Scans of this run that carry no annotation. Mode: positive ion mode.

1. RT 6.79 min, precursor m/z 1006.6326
ABUNDANT (above 30% of base peak): 522.3528 184.0731. LESS ABUNDANT (10-30%): 523.3575 339.2918. LOW ABUNDANCE (below 10%): 340.2962 518.3151 480.3083 524.2991 524.3663 823.4125 544.3338 504.3313 497.3427.

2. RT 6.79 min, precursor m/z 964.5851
ABUNDANT (above 30% of base peak): 339.2876. LESS ABUNDANT (10-30%): 313.2706 544.3445 341.2904 480.3070 482.3110 481.3094 545.3431 522.3600 839.3505. LOW ABUNDANCE (below 10%): 518.3239 449.2599 462.2880 482.3560 496.7621 621.7833 340.2895 606.9741 249.1870 703.8036 415.2006 184.0700 240.1692 185.1717 846.9700 524.3537 157.1751 266.2019.

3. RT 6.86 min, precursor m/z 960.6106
ABUNDANT (above 30% of base peak): 480.3080 482.3600 339.2895. LESS ABUNDANT (10-30%): 481.3099 462.2968. LOW ABUNDANCE (below 10%): 483.3639 340.2910 522.3513 482.3112 463.2961 523.3629 308.2887 544.3378 104.1061.

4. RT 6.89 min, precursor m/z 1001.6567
ABUNDANT (above 30% of base peak): 522.3538. LESS ABUNDANT (10-30%): 523.3571 482.3596. LOW ABUNDANCE (below 10%): 524.3607 104.1054 184.0721 483.3618 504.3440.

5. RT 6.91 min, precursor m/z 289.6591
ABUNDANT (above 30% of base peak): 184.0728 228.9771. LESS ABUNDANT (10-30%): 180.9579 210.9628 255.9980 214.9357 170.9119 231.0137 246.9881 251.1114 270.9702. LOW ABUNDANCE (below 10%): 190.9633 139.0305 240.0970 282.1579 158.0947 159.0647 216.9740 122.1040 191.0439 251.1998 112.9930 227.9547 249.1368 194.9891 111.1161 144.0883 232.9489.

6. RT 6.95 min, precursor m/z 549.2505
ABUNDANT (above 30% of base peak): 184.0724 475.2150. LESS ABUNDANT (10-30%): 476.2186. LOW ABUNDANCE (below 10%): 457.1944 493.2253 190.9643 124.9975 86.0961 185.0728 154.9380 321.2170 228.9778 357.2333 210.9774 207.9964 246.9840 201.0659 296.1656 219.9745 477.2301 419.1815 163.0128 136.9245 466.7108 306.0715 164.0744 197.1270 105.1029.

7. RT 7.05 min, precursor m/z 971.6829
ABUNDANT (above 30% of base peak): 508.3752 509.3779 510.3541. LESS ABUNDANT (10-30%): 464.3141 506.3318 508.2719 365.3063 507.3378. LOW ABUNDANCE (below 10%): 488.3169 465.3100 511.3546 466.3217 367.3077 509.2819 492.3395 530.3439 181.1285 569.2628 104.1042 341.2954 366.3144 965.5700 697.4076 952.0441 243.1143 571.3604 446.3080 448.2077.

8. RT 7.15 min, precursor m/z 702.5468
ABUNDANT (above 30% of base peak): 184.0716 163.0746 365.1354. LESS ABUNDANT (10-30%): 339.2881 337.2728 164.0778. LOW ABUNDANCE (below 10%): 185.0752 313.2687 266.2887 157.0951 338.2747 563.5236 121.0991 514.3391 561.4718 561.5300 364.2691 273.1208 359.2665 265.2523 340.2904 338.9171 86.0988 111.1141 107.0824 289.2818 374.3019 280.2672.

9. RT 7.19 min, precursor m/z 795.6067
ABUNDANT (above 30% of base peak): 184.0726. LESS ABUNDANT (10-30%): 607.5557 606.5511. LOW ABUNDANCE (below 10%): 605.5483 608.5616 185.0768 353.2995 795.6038 186.0744 124.1223 308.3045 771.5617 341.3041.

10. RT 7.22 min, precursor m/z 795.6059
ABUNDANT (above 30% of base peak): 184.0721. LESS ABUNDANT (10-30%): 606.5507 607.5513 185.0771. LOW ABUNDANCE (below 10%): 341.3038 95.0848 608.5555 605.5491 184.1747 354.3044 268.2708 123.1141.

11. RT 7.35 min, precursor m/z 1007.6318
ABUNDANT (above 30% of base peak): 482.3234. LESS ABUNDANT (10-30%): 341.3034 483.3263 464.3098. LOW ABUNDANCE (below 10%): 526.3097 484.3287 342.3077 524.3779 421.2737 422.2686 508.3026 465.3191 525.3766.

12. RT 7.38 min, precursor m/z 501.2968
ABUNDANT (above 30% of base peak): 461.2646. LESS ABUNDANT (10-30%): 443.2540 462.2650. LOW ABUNDANCE (below 10%): 341.3119 195.0028 495.2378 477.2303 361.2674 120.9638 342.3015 439.2223 145.9992 363.2909 326.9527 461.4503 478.2365.

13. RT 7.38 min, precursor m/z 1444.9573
ABUNDANT (above 30% of base peak): 963.6395 482.3215 964.6423. LESS ABUNDANT (10-30%): 524.3661 1444.9602 965.6433 483.3299. LOW ABUNDANCE (below 10%): 525.3761 720.5770 481.2057 341.3242 1355.8873 963.7708 945.6445 661.3233 1298.9022 790.5731 1363.7191 813.7053 1029.6191 965.7559 1007.6179 485.3502 776.5881.

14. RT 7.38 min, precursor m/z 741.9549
ABUNDANT (above 30% of base peak): 184.0728. LESS ABUNDANT (10-30%): 605.5476 603.5296 482.3257. LOW ABUNDANCE (below 10%): 341.3073 604.5437 185.0739 601.5248 684.4899 602.5170 504.3170 480.3324 204.0807 309.1707 184.1630 683.5050 532.2529 362.2734 337.2752 688.4035 406.3066 286.3035 524.3581 233.1469 418.2505 599.5094 483.3158 146.0864.

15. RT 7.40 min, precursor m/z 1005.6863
ABUNDANT (above 30% of base peak): 524.3694. LESS ABUNDANT (10-30%): 525.3747 482.3223. LOW ABUNDANCE (below 10%): 526.3738 341.3053 483.3246 464.3088 506.3631 184.0696.

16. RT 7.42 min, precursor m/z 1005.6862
ABUNDANT (above 30% of base peak): 524.3708. LESS ABUNDANT (10-30%): 482.3235 525.3728. LOW ABUNDANCE (below 10%): 341.3017 526.3685 184.0697 366.1475 526.3104 464.3262 483.3214 548.2908 856.4562 228.0733 160.0963 261.1189 104.1059 932.3939 863.4758 651.5387 1003.5021 603.8530 342.3116 546.3277 570.2850 920.4769 870.4688 506.3135 869.4915.

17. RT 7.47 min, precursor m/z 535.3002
ABUNDANT (above 30% of base peak): 195.0014 535.3046 341.3022 176.9893. LESS ABUNDANT (10-30%): 342.3087 269.0428. LOW ABUNDANCE (below 10%): 461.2592 183.1006 120.9633 213.0015 443.2521 246.9858 143.0885 381.2958 197.0032 341.3889 343.3172 151.1500 271.0536 139.0658 394.3504 444.2578 201.9289 517.2990 356.2353 495.4883 496.2304 186.0796.

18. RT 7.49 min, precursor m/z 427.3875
ABUNDANT (above 30% of base peak): 324.3247. LESS ABUNDANT (10-30%): 325.3283 184.0697. LOW ABUNDANCE (below 10%): 165.0926 228.9760 207.2173 183.0850 223.0917 324.4017 109.1023 307.0669 183.0704 264.2657 205.1208 211.1433 377.2331 251.1193 154.9326 205.0781 425.2419 172.9511 137.0634 286.2033 263.1966 135.1153.

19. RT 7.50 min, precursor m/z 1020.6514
ABUNDANT (above 30% of base peak): 508.3363 367.3184 341.3011 509.3462. LESS ABUNDANT (10-30%): 490.3286 204.0823 361.2624. LOW ABUNDANCE (below 10%): 447.2917 368.3296 184.0693 421.2730 366.1505 510.2913 513.3141 431.3137 551.2928 274.1003 615.4230 217.1140 205.0868 841.8062 1017.5150 510.3643 695.4331 754.5715 623.4146 292.1043 520.5064.

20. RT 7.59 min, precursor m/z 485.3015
ABUNDANT (above 30% of base peak): 445.2673. LESS ABUNDANT (10-30%): 176.9902. LOW ABUNDANCE (below 10%): 341.3059 295.3142 294.3178 228.9764 461.2356 365.3092 343.3159 342.3075 194.9950 479.2422 446.2730 312.3267 164.0105 463.7938 120.9622 294.3574 359.0963 85.1046 444.2237 275.1311 458.1886 155.0103 96.0822 427.2584.

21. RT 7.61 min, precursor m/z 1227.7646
ABUNDANT (above 30% of base peak): 366.1380. LESS ABUNDANT (10-30%): 367.1409 168.0664 466.3265. LOW ABUNDANCE (below 10%): 520.5034 761.5939 844.6025 528.1967 138.0549 204.0880 184.0672 762.5292 760.5997 577.5192 1210.7500 538.5182 467.3456 657.2499 320.1588 682.5667 690.2220 769.5635 720.6246 976.8348 809.4265 690.2665 1223.3665 468.3369.

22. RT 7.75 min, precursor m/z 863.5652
ABUNDANT (above 30% of base peak): 603.5347 605.5493 184.0722 604.5362. LESS ABUNDANT (10-30%): 606.5535 264.2724 520.5080. LOW ABUNDANCE (below 10%): 151.1547 341.2995 265.2728 601.5145 602.5283 599.3613 474.3702 425.2852 549.4945 434.0336 121.0614 139.1487 339.2998 599.4988 686.8427 504.5140 671.3613 817.1128 267.2648 644.8633 95.0848.

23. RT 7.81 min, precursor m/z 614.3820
ABUNDANT (above 30% of base peak): 264.2673 138.0532 520.5079 204.0856 168.0625. LESS ABUNDANT (10-30%): 186.0753 502.4992 366.1400 265.2677 144.0643 521.5136 503.5011 139.0562 252.2666. LOW ABUNDANCE (below 10%): 169.0673 282.2787 126.0522 367.1410 247.2361 505.5199 504.5183 98.0613 279.1610 238.1350 403.3417 271.1690 266.2829 137.0571.

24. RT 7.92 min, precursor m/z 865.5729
ABUNDANT (above 30% of base peak): 603.5269 605.5463. LESS ABUNDANT (10-30%): 184.0716 606.5573 604.5383 607.5523 602.5145. LOW ABUNDANCE (below 10%): 601.5129 264.2668 267.2693 341.3119 265.2590 209.1437 520.5291 252.2811 286.2285 463.2835 603.5969 628.5380 187.1102 603.4410 185.0738 247.2370 240.2308 521.4999 204.0829 583.3636 685.5325.

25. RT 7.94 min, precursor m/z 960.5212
ABUNDANT (above 30% of base peak): 237.1222. LESS ABUNDANT (10-30%): 683.3230 782.3840 384.1951 960.5198 881.4714 930.4926 555.2607 881.8139. LOW ABUNDANCE (below 10%): 882.8092 645.3185 889.9868 258.1253 895.1412 842.9666 948.1510 732.3721 959.0006 930.1925 685.8359 957.5316 891.4940 930.8380 729.9015 791.9301 834.0001 792.4011 837.0430.

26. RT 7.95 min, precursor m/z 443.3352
ABUNDANT (above 30% of base peak): 443.3321. LESS ABUNDANT (10-30%): 135.0793 93.0735 95.0670. LOW ABUNDANCE (below 10%): 355.2183 240.0942 211.9407 366.2202 155.0121 131.0894 254.1430 295.9547 336.1725 113.1078 428.3996 211.1645 121.1033 137.0979 135.1116 360.0179.

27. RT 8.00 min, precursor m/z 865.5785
ABUNDANT (above 30% of base peak): 603.5319 605.5492 184.0707 604.5380. LESS ABUNDANT (10-30%): 606.5547 607.5508. LOW ABUNDANCE (below 10%): 862.6348 264.2637 366.1354 155.0084 267.2597 121.0997 789.4727 755.9178 602.5295 86.0910 666.3785 82.0746 587.5612 401.1964 193.1994 249.1621 703.9185 187.0931 532.6768 447.2528 263.2314 493.3075.

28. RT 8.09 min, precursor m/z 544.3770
ABUNDANT (above 30% of base peak): 375.1713 319.1110. LESS ABUNDANT (10-30%): 431.2328 390.3762 372.3602 376.1675 391.3695 155.0127. LOW ABUNDANCE (below 10%): 487.2970 544.3803 377.1784 289.1941 174.1257 268.1760 186.1354 121.1014 216.1676 249.2412 189.1606 274.9975 281.2152 284.2878 149.1313 240.1327 526.3713 256.2664 191.1035 266.2881.

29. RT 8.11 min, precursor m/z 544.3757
ABUNDANT (above 30% of base peak): 375.1723 372.3604. LESS ABUNDANT (10-30%): 431.2333 319.1076 376.1737 184.0697 390.3676 263.0424 320.1175 248.2356. LOW ABUNDANCE (below 10%): 295.1454 267.2829 284.2959 95.0839 487.2944 526.3611 88.0722 136.1198 289.1930 312.1792 107.0964 431.4150 391.3794 488.2970 287.1992 256.2581 194.9997 297.1496.

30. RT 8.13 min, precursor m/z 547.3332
ABUNDANT (above 30% of base peak): 375.1706 319.1061 431.2325 376.1760. LESS ABUNDANT (10-30%): 372.3605. LOW ABUNDANCE (below 10%): 509.2784 432.2417 184.0655 320.1116 263.0436 373.3701 544.3757 118.0849 222.1214 211.1251 377.1837 209.0755 299.3479 438.2827 107.0828 153.1264 82.0693 202.1062 487.3105 532.2739 213.1087 390.3692 235.1282.

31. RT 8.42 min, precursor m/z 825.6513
ABUNDANT (above 30% of base peak): 184.0727. LESS ABUNDANT (10-30%): 823.6395 822.6362. LOW ABUNDANCE (below 10%): 825.6537 185.0762 821.6198 769.4826.

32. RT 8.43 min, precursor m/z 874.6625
ABUNDANT (above 30% of base peak): 184.0726. LESS ABUNDANT (10-30%): 874.6663 817.6082. LOW ABUNDANCE (below 10%): 813.5804 815.5864 672.6481 204.0865 818.5898 599.5205 872.6600 131.0824 262.0597 689.6517 671.6486 184.1031 198.0887 185.0726 514.2744 146.9765 313.2695 670.5957 560.3865 638.6504 816.6099 723.0832 542.2676 205.1927 123.1161.

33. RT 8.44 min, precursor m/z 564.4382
ABUNDANT (above 30% of base peak): 184.0729 104.1055 564.4391. LESS ABUNDANT (10-30%): 124.9988. LOW ABUNDANCE (below 10%): 105.1095 86.0935 562.4196 310.3080 185.0724 562.3634 282.2768 546.4295 83.0851 180.9565 124.1280 87.0995 389.2179 139.0703 309.3171 311.1383 97.1062 425.3889 186.0891 121.0985.

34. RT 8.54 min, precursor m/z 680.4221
ABUNDANT (above 30% of base peak): 184.0726. LESS ABUNDANT (10-30%): 551.3238. LOW ABUNDANCE (below 10%): 185.0756 680.4261 495.2649 678.4668 536.5027 677.4066 179.1072 495.4025 537.4812 664.4562 109.0993 607.3957 540.5243 538.4941 537.5262 186.0771 168.0654 506.3465 293.1302 264.2708 507.3940 111.1098 547.3590 676.5930 507.3008 663.4553.

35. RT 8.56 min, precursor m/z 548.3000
ABUNDANT (above 30% of base peak): 119.0831 263.1269. LESS ABUNDANT (10-30%): 133.0634 264.1299 184.0756 219.1367 92.0556 179.1017 377.1942. LOW ABUNDANCE (below 10%): 111.0449 465.4496 546.4091 545.4103 274.1988 236.2386 151.0403 435.2062 120.0813 378.4409 135.0788 128.0678 233.1458 111.0636 107.0865 186.0774 191.1711 163.0161 532.2675.

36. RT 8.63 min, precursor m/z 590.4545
ABUNDANT (above 30% of base peak): 104.1048 590.4560 184.0719. LESS ABUNDANT (10-30%): 588.4493 124.9975. LOW ABUNDANCE (below 10%): 528.3196 185.0797 181.0273 109.0999 530.3469 86.0967 120.0760 295.1200 264.2659 183.1073 271.1025 184.1087 460.3234 237.1489 358.2987 165.0873 572.5028 534.2953 323.2479 85.0987 164.1557 231.1008 331.2005.

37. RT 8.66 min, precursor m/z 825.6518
ABUNDANT (above 30% of base peak): 184.0722. LESS ABUNDANT (10-30%): 822.6309. LOW ABUNDANCE (below 10%): 823.6313 821.6174 825.6496 185.0774.

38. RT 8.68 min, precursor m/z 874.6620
ABUNDANT (above 30% of base peak): 184.0724. LESS ABUNDANT (10-30%): 817.6110. LOW ABUNDANCE (below 10%): 874.6635 814.5881 185.0775 124.9974 815.5948 816.5925 262.0474 138.1341 146.9820 693.5258 824.6118 790.5358 307.3031 872.6603 409.0855 397.2227 693.6296 378.2891 595.3914 627.5502 471.2257 611.5253 818.6010.

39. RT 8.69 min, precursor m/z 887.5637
ABUNDANT (above 30% of base peak): 627.5331 184.0711 629.5513 341.3085 283.0169. LESS ABUNDANT (10-30%): 628.5420 625.5164 630.5440 267.2648. LOW ABUNDANCE (below 10%): 342.3070 361.2730 203.1837 626.5070 270.2278 343.3067 884.7316 136.1194 872.6625 163.1461 185.0737 186.0788 628.6061 95.0826 131.0842 245.2248 883.7330 424.2408 587.5498.

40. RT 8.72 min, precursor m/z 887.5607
ABUNDANT (above 30% of base peak): 627.5380 184.0722 341.3054 629.5478 628.5352. LESS ABUNDANT (10-30%): 625.5159 283.0204 883.7294 884.7590. LOW ABUNDANCE (below 10%): 630.5709 630.5476 626.5321 631.5575 267.2661 605.5435 342.3057 203.1782 339.2943 243.0253 346.1581 885.7632 885.5605 421.2492 185.0837 295.1210 227.1451 96.0936 385.2675.

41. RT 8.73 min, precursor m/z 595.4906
ABUNDANT (above 30% of base peak): 104.1062 184.0719 595.4885. LESS ABUNDANT (10-30%): 124.9999 186.0776. LOW ABUNDANCE (below 10%): 592.4700 251.1309 381.2748 127.0348 313.2888 291.1532 129.1004 528.4300 255.2365 259.1190 264.2646 163.0706 262.1473 593.3980 98.9822 185.0687 256.0862 591.3801 105.1086 581.4158.

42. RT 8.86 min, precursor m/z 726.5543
ABUNDANT (above 30% of base peak): 542.4892 666.4805 667.4877 339.2885 543.4919. LESS ABUNDANT (10-30%): 184.0729 361.2716 363.2869 362.2739 146.9806 726.5577 337.2750 340.2986 364.2600. LOW ABUNDANCE (below 10%): 186.0748 668.4930 544.4931 583.5135 390.2742 279.2677 364.2924 587.5329 589.5453 185.0745 95.0831 520.5111 502.4982 83.0848.

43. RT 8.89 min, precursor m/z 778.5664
ABUNDANT (above 30% of base peak): 184.0728. LESS ABUNDANT (10-30%): 361.2732 389.3034. LOW ABUNDANCE (below 10%): 362.2773 385.2740 146.9799 392.2947 185.0757 203.1785 387.2841 307.2979 363.2899 635.5292 641.5902 339.2853 337.2737 719.4584 639.5669 774.6273 597.4884 133.1003 390.3014 591.5397 318.3187 596.4736.

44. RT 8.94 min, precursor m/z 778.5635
ABUNDANT (above 30% of base peak): 184.0720. LESS ABUNDANT (10-30%): 361.2714. LOW ABUNDANCE (below 10%): 146.9806 385.2704 389.3050 595.4711 392.2908 719.4531 387.2908 185.0780 637.5547 599.5038 339.2861 573.4876 596.4677 776.5615 723.4944 386.2748 123.1159 388.2846 363.2872 390.2745.

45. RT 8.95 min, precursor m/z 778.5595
ABUNDANT (above 30% of base peak): 184.0722. LESS ABUNDANT (10-30%): 361.2729 385.2710. LOW ABUNDANCE (below 10%): 185.0767 146.9813 719.4614 387.2853 389.3034 595.4641 362.2765 363.2907 392.2948 203.1789 386.2783 95.0835 337.2771 639.5706 416.2936 774.6331 597.4719 591.5306 723.4892 131.0846 596.4733 776.5623 775.6296 390.3022 638.5576.

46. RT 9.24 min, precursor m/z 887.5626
ABUNDANT (above 30% of base peak): 184.0697 627.5332 629.5489. LESS ABUNDANT (10-30%): 628.5391 341.3071 185.0769. LOW ABUNDANCE (below 10%): 625.5249 630.5446 884.7638 883.7406 804.4878 326.0156 283.0266 339.2896 827.5594 287.2397 313.2709 261.1639 204.0834 279.2629 342.3064 629.6987 270.2298 359.2568 605.5444 186.0760 885.4998 161.1356.

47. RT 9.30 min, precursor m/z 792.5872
ABUNDANT (above 30% of base peak): 184.0726. LESS ABUNDANT (10-30%): 605.5495 733.5130 606.5541 792.5849. LOW ABUNDANCE (below 10%): 146.9810 734.5148 185.0761 587.5377 607.5547 735.5299 265.2539 609.5184 339.2891 604.5373 352.2831.

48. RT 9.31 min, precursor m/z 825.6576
ABUNDANT (above 30% of base peak): 184.0727. LESS ABUNDANT (10-30%): 822.6367. LOW ABUNDANCE (below 10%): 825.6575 823.6375 185.0750 821.6182.

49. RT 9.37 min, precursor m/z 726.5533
ABUNDANT (above 30% of base peak): 542.4897 339.2890 666.4816 184.0732 543.4931 667.4834. LESS ABUNDANT (10-30%): 726.5583 585.5254 337.2734 364.2601 361.2764 146.9796 340.2907 390.2762 668.4943 587.5359. LOW ABUNDANCE (below 10%): 544.4932 164.0064 363.2885 588.5383 681.4832 265.2504 124.9997 520.5168 292.2993 279.2622 95.0837 269.2215.

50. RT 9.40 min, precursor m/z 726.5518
ABUNDANT (above 30% of base peak): 666.4819 542.4896 339.2898 184.0725. LESS ABUNDANT (10-30%): 543.4958 726.5572 667.4834 585.5262 146.9817 390.2721 361.2733 587.5361 363.2946. LOW ABUNDANCE (below 10%): 340.2915 307.2990 185.0742 544.4938 724.5258 589.5582 364.2585 337.2711 586.5291 95.0857 265.2484 109.0998 266.2850 97.1009 668.4819.

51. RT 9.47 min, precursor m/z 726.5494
ABUNDANT (above 30% of base peak): 184.0732 339.2880 542.4875 666.4827. LESS ABUNDANT (10-30%): 543.4944 667.4839 585.5211 361.2734 337.2727 726.5585 340.2918 587.5361 390.2742. LOW ABUNDANCE (below 10%): 146.9835 724.5315 392.2960 185.0737 589.5579 363.2846 586.5277 668.4875 307.2987 681.4766 588.5464 362.2738 364.2592 544.4999 292.3008.

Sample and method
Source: Homo sapiens
Instrument: maXis
Extract: ethyl acetate and methanol
Method: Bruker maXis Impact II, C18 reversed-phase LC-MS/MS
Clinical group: cystic fibrosis
Material: sputum
Project: Longitudinal CF Sputum Samples
